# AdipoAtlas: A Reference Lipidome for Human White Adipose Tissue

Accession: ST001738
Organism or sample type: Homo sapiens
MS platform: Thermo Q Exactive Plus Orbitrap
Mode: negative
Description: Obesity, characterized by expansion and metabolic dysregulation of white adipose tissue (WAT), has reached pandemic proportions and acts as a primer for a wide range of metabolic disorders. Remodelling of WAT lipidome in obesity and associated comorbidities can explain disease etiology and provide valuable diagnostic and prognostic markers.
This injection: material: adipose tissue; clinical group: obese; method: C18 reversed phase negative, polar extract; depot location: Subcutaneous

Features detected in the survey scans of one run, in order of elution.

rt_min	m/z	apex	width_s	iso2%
10.22	553.198	8.9e4	15	-
10.22	531.204	7.0e4	14	-
10.22	232.932	6.5e4	8	-
10.22	165.019	5.8e4	12	-
10.22	647.457	5.5e4	11	-
10.22	783.431	5.4e4	11	-
10.22	427.178	5.4e4	10	-
10.22	381.145	4.2e4	14	-
10.24	327.254	3.1e5	10	-
10.24	349.236	1.9e5	15	-
10.24	469.185	4.2e4	12	-
10.24	699.466	3.6e4	8	-
10.24	400.147	1.1e5	13	-
10.24	361.232	5.0e4	11	-
10.24	127.040	3.6e4	52	-
10.25	160.935	3.4e5	23	-
10.25	715.444	4.8e4	11	-
10.25	616.172	4.7e4	15	-
10.25	113.926	4.4e4	16	-
10.26	444.369	5.0e5	8	-
10.26	463.216	1.6e5	15	-
10.26	415.228	1.3e5	14	-
10.26	434.340	1.2e5	8	40
10.26	412.210	1.1e5	14	-
10.26	248.900	1.0e5	575	-
10.26	443.223	8.7e4	8	-
10.26	429.179	7.7e4	13	-
10.26	548.185	6.1e4	7	-
10.26	599.191	6.0e4	14	-
10.26	299.259	5.8e4	15	-
10.26	689.173	4.9e4	6	-
10.26	536.169	4.5e4	10	-
10.26	679.473	4.3e4	4	-
10.26	117.919	4.0e4	36	-
10.26	651.478	3.9e4	13	-
10.28	160.974	5.5e4	26	-
10.28	402.145	4.5e4	13	-
10.29	440.374	9.3e4	8	-
10.30	366.226	3.6e4	7	-
10.30	947.589	4.9e4	7	-
